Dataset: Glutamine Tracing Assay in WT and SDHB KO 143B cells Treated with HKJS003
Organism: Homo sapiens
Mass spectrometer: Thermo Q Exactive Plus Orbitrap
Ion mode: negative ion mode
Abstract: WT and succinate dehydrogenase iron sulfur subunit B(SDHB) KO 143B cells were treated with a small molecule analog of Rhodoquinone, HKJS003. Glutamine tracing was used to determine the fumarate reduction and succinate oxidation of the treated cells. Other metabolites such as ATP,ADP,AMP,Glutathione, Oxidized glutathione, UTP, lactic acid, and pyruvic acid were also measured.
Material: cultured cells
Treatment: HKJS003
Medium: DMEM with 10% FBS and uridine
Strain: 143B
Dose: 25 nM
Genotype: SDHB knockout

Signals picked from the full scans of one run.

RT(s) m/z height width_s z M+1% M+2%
694 371.018 9.6e4 35 - - -
694 374.028 5.6e4 32 - - -
694 339.045 4.5e4 35 - - -
696 377.033 6.2e4 38 - - -
696 372.016 6.4e4 35 - - -
697 376.035 2.3e5 39 - - -
697 95.915 2.1e5 22 - - -
697 338.049 1.7e5 42 - - -
697 143.915 1.5e5 65 - - -
697 109.003 4.7e4 10 - - -
699 408.007 7.6e4 37 - - -
699 154.946 6.7e4 26 - - -
699 146.046 4.6e4 7 - - -
700 117.045 5.5e4 13 - - -
702 172.970 4.7e4 6 - - -
703 189.041 5.8e4 29 - - -
703 99.008 4.8e4 13 - - -
705 133.991 9.0e4 116 - - -
705 107.037 8.7e4 10 - - -
705 98.966 6.7e4 59 - - -
705 112.936 6.0e4 36 - - -
705 206.163 4.8e4 28 - - -
705 178.073 4.6e4 6 - - -
706 131.083 1.6e5 35 - - -
706 117.020 1.5e5 13 - - -
706 218.104 5.3e4 22 - - -
707 407.010 1.1e5 36 - - -
707 112.011 5.4e4 6 - - -
707 252.924 5.3e4 60 - - -
707 316.890 5.2e4 71 - - -
707 155.070 5.2e4 26 - - -
707 164.065 5.1e4 17 - - -
707 92.032 4.9e4 10 - - -
709 136.949 4.8e4 12 - - -
710 160.892 7.2e4 136 - - -
712 601.011 7.5e4 13 - - -
712 87.039 4.5e4 7 - - -
713 94.003 1.8e5 10 - - -
713 159.893 6.1e4 52 - - -
713 97.003 5.9e4 9 - - -
713 142.050 5.6e4 54 - - -
715 117.020 2.0e5 9 - - -
715 160.062 1.4e5 39 - - -
715 200.057 1.3e5 42 - - -
715 177.041 1.1e5 33 - - -
715 104.024 8.6e4 26 - - -
715 294.831 8.4e4 27 - - -
715 521.984 8.1e4 20 1 54 10
715 153.030 7.7e4 44 - - -
715 123.030 7.6e4 19 - - -
715 94.040 7.0e4 16 - - -
715 156.894 6.4e4 42 - - -
715 115.029 5.8e4 20 - - -
715 149.054 5.7e4 16 - - -
715 141.066 5.6e4 23 - - -
715 155.045 5.3e4 15 - - -
715 123.038 4.9e4 6 - - -
715 84.027 4.7e4 6 - - -
715 206.068 4.7e4 7 - - -
715 95.060 4.6e4 15 - - -
715 524.975 5.3e4 19 - - -
716 146.071 3.0e5 42 - - -
716 216.089 2.9e5 42 - - -
716 116.024 2.7e5 42 - - -
716 190.073 2.6e5 42 - - -
716 210.078 2.1e5 41 - - -
716 213.089 1.9e5 42 - - -
716 191.057 1.8e5 41 - - -
716 147.030 1.8e5 17 - - -
716 135.030 1.8e5 41 - - -
716 159.030 1.5e5 17 - - -
716 89.013 1.5e5 20 - - -
716 146.054 1.4e5 41 - - -
716 132.019 1.4e5 17 - - -
716 193.073 1.4e5 26 - - -
716 196.062 1.4e5 42 - - -
716 164.082 1.3e5 42 - - -
716 176.046 1.3e5 39 - - -
716 169.051 1.2e5 42 - - -
716 230.105 1.2e5 6 - - -
716 255.100 1.2e5 6 - - -
716 229.084 1.1e5 16 - - -
716 172.051 1.1e5 42 - - -
716 232.084 1.1e5 16 - - -
716 176.057 1.0e5 25 - - -
716 176.082 1.0e5 42 - - -
716 199.073 1.0e5 42 - - -
716 143.036 1.0e5 26 - - -
716 219.088 9.9e4 17 - - -
716 115.014 9.9e4 41 - - -
716 239.105 9.9e4 9 - - -
716 185.046 9.8e4 42 - - -
716 180.077 9.7e4 41 - - -
716 188.094 9.4e4 19 - - -
716 155.035 8.7e4 41 - - -
716 148.062 8.6e4 22 - - -
716 218.068 8.5e4 42 - - -
716 170.046 8.3e4 16 - - -
716 217.073 8.3e4 41 - - -
716 147.055 7.8e4 16 - - -
716 118.004 7.6e4 9 - - -
716 244.084 7.6e4 9 - - -
716 230.068 7.0e4 7 - - -
716 207.088 6.9e4 16 - - -
716 189.041 6.9e4 7 - - -
716 108.032 6.7e4 19 - - -
716 187.073 6.7e4 9 - - -
716 201.089 6.6e4 25 - - -
716 146.046 6.4e4 15 - - -
716 180.041 6.4e4 7 - - -
716 106.036 6.2e4 6 - - -
716 187.097 6.1e4 52 - - -
716 253.084 6.0e4 41 - - -
716 109.003 5.8e4 6 - - -
716 101.018 5.8e4 28 - - -
716 174.041 5.6e4 13 - - -
716 234.100 5.6e4 4 - - -
716 186.067 5.3e4 7 - - -
716 266.116 5.0e4 4 - - -
716 119.043 5.0e4 7 - - -
716 144.019 4.8e4 15 - - -
716 239.069 4.6e4 4 - - -
716 240.100 4.6e4 4 - - -
716 238.074 4.5e4 6 - - -
718 232.925 8.8e4 4 - - -
720 151.039 5.0e4 29 - - -
722 169.123 4.7e4 15 - - -
722 273.883 1.7e5 67 - - -
722 224.916 7.6e4 49 - - -
723 136.949 5.3e4 25 - - -
723 260.892 4.8e4 67 - - -
725 350.861 8.6e4 55 1 26 -
725 274.881 7.9e4 43 - - -
726 116.079 4.6e4 7 - - -
728 150.001 5.7e4 20 - - -
728 99.044 5.0e4 25 - - -
728 176.941 4.9e4 17 - - -
728 231.100 4.6e4 7 - - -
729 131.083 1.9e5 51 - - -
729 160.062 1.4e5 43 - - -
729 176.046 1.2e5 38 - - -
729 84.019 8.3e4 7 - - -
729 123.030 8.1e4 7 - - -
729 182.046 7.4e4 13 - - -
729 79.029 6.2e4 13 - - -
729 196.928 5.8e4 73 - - -
729 228.932 5.7e4 28 - - -
729 146.046 5.5e4 13 - - -
729 92.032 5.0e4 20 - - -
729 123.038 4.9e4 13 - - -
729 217.084 4.8e4 10 - - -
729 199.097 4.6e4 58 - - -
731 94.003 2.8e5 6 - - -
731 117.020 1.9e5 12 - - -
731 118.950 1.2e5 89 - - -
731 137.046 1.2e5 10 - - -
731 76.003 1.2e5 15 - - -
731 104.024 9.7e4 9 - - -
731 148.062 9.2e4 38 - - -
731 94.040 8.3e4 14 - - -
731 223.074 7.5e4 10 - - -
731 155.045 7.4e4 26 - - -
731 119.035 6.9e4 13 - - -
731 109.003 6.9e4 7 - - -
731 207.088 6.9e4 26 - - -
731 126.019 6.3e4 84 - - -
731 158.054 6.1e4 16 - - -
731 122.071 5.6e4 14 - - -
731 99.008 5.2e4 28 - - -
731 119.043 5.0e4 9 - - -
731 112.003 5.0e4 6 - - -
731 116.042 4.8e4 33 - - -
731 174.041 4.8e4 14 - - -
731 485.200 4.7e4 19 1 21 -
732 169.086 4.7e4 19 - - -
734 118.008 4.9e4 6 - - -
735 200.173 4.7e4 26 - - -
738 74.992 1.0e5 80 - - -
738 106.048 4.8e4 6 - - -
739 174.067 1.7e5 23 - - -
739 117.020 1.4e5 7 - - -
739 235.953 1.2e5 17 - - -
739 135.067 1.2e5 41 - - -
739 158.035 1.1e5 39 - - -
739 107.037 9.9e4 20 - - -
739 146.965 9.3e4 25 - - -
739 143.036 8.8e4 9 - - -
739 217.073 8.7e4 23 - - -
739 240.089 8.7e4 44 - - -
739 215.093 7.8e4 23 - - -
739 218.068 7.7e4 19 - - -
739 188.094 7.7e4 40 - - -
739 182.046 7.1e4 22 - - -
739 115.029 6.8e4 25 - - -
739 189.041 6.7e4 7 - - -
739 212.057 6.2e4 26 - - -
739 140.071 5.8e4 124 - - -
739 144.019 5.5e4 6 - - -
739 163.050 5.2e4 9 - - -
739 186.157 5.1e4 7 - - -
